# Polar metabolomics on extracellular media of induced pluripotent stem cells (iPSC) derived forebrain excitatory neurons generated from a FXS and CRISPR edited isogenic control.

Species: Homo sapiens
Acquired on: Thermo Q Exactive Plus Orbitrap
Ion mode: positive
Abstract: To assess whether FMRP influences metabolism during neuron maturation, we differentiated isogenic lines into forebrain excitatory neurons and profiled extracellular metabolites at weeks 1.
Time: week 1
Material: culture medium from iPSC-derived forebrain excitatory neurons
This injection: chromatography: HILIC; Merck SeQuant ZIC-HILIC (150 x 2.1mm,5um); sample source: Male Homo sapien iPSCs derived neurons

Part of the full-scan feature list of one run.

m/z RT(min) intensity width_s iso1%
139.018 11.77 6.3e5 111 -
136.062 11.89 7.4e5 26 -
74.097 11.97 9.9e6 13 0
90.092 12.01 6.4e5 29 -
74.097 12.06 1.1e7 9 -
132.102 12.06 1.2e6 12 -
131.118 12.26 8.7e5 20 -
123.040 12.28 1.2e6 89 -
128.954 12.30 5.0e5 61 -
131.118 12.43 8.6e5 30 -
111.092 12.43 7.9e5 61 -
90.092 12.43 6.5e5 25 -
113.108 12.47 1.2e6 126 -
251.160 12.59 6.9e6 20 11
84.081 12.59 3.3e6 7 -
233.149 12.59 6.9e5 20 11
114.092 12.59 5.6e5 93 -
74.097 12.62 1.2e7 29 -
462.248 12.62 7.2e5 16 18
90.092 12.62 6.8e5 14 -
129.102 12.62 5.9e5 12 -
88.076 12.64 3.5e6 51 -
144.982 12.64 1.7e6 33 -
191.077 12.69 6.7e5 23 6
191.103 12.69 6.6e5 19 7
84.081 12.71 5.5e6 16 7
111.092 12.71 7.5e5 17 -
104.107 12.71 6.4e5 22 -
147.113 12.74 1.6e7 17 0
130.086 12.74 1.2e7 17 7
74.097 12.74 1.2e7 4 -
358.200 12.74 1.3e6 19 17
148.116 12.74 1.1e6 19 2
234.077 12.74 1.0e6 29 8
129.102 12.74 7.9e5 20 -
74.097 12.79 1.1e7 4 -
132.102 12.79 1.3e6 27 -
136.062 12.79 6.6e5 32 -
74.097 12.86 1.3e7 10 -
137.071 12.86 1.8e6 23 8
72.081 12.88 9.8e5 32 -
104.107 12.93 5.9e5 7 -
131.118 12.96 7.9e5 12 -
111.092 12.96 7.7e5 12 -
128.071 12.96 5.1e5 59 -
144.982 12.98 2.0e6 33 -
90.092 12.98 6.7e5 17 -
74.097 13.03 1.3e7 12 0
171.149 13.08 2.6e6 380 -
123.040 13.08 1.1e6 20 14
104.107 13.10 5.0e5 12 -
136.062 13.12 6.3e5 13 -
88.076 13.17 3.4e6 17 -
132.102 13.20 1.2e6 13 -
130.098 13.20 5.1e5 6 7
386.206 13.22 1.5e6 25 14
158.092 13.22 6.0e5 26 11
175.119 13.24 5.0e7 26 7
181.139 13.24 1.5e6 25 -
144.982 13.29 2.1e6 59 5
176.116 13.29 7.6e5 26 7
219.109 13.29 6.2e5 20 8
136.062 13.29 6.2e5 39 -
130.098 13.32 6.1e5 17 -
197.101 13.34 8.4e5 23 9
132.102 13.39 1.0e6 22 -
146.980 13.39 9.4e5 96 -
90.092 13.39 7.1e5 22 -
74.097 13.46 1.5e7 20 -
88.076 13.46 3.6e6 13 -
123.040 13.49 1.2e6 67 -
90.092 13.49 7.1e5 6 -
74.097 13.51 1.3e7 9 -
112.087 13.58 7.5e5 55 -
90.092 13.73 7.5e5 19 -
74.097 13.75 1.4e7 13 -
139.123 13.75 1.2e6 260 -
131.118 13.75 8.6e5 136 -
111.092 13.75 8.2e5 65 -
74.097 13.82 1.4e7 6 -
132.102 13.82 1.1e6 16 -
74.097 13.92 1.2e7 7 -
90.092 13.97 7.0e5 15 -
132.102 14.14 9.7e5 7 -
74.097 14.19 1.4e7 20 -
90.092 14.19 7.0e5 9 -
128.954 14.21 5.1e5 22 -
111.092 14.31 8.4e5 17 -
123.040 14.33 1.2e6 13 -
90.092 14.33 7.1e5 10 -
74.097 14.40 1.4e7 13 -
136.062 14.40 6.4e5 58 -
132.102 14.43 9.6e5 17 -
123.040 14.48 1.1e6 26 -
74.097 14.53 1.4e7 6 -
111.092 14.65 8.0e5 19 -
74.097 14.67 1.5e7 12 -
132.102 14.72 9.4e5 6 -
132.102 14.79 9.7e5 36 -
136.062 14.79 6.4e5 10 -
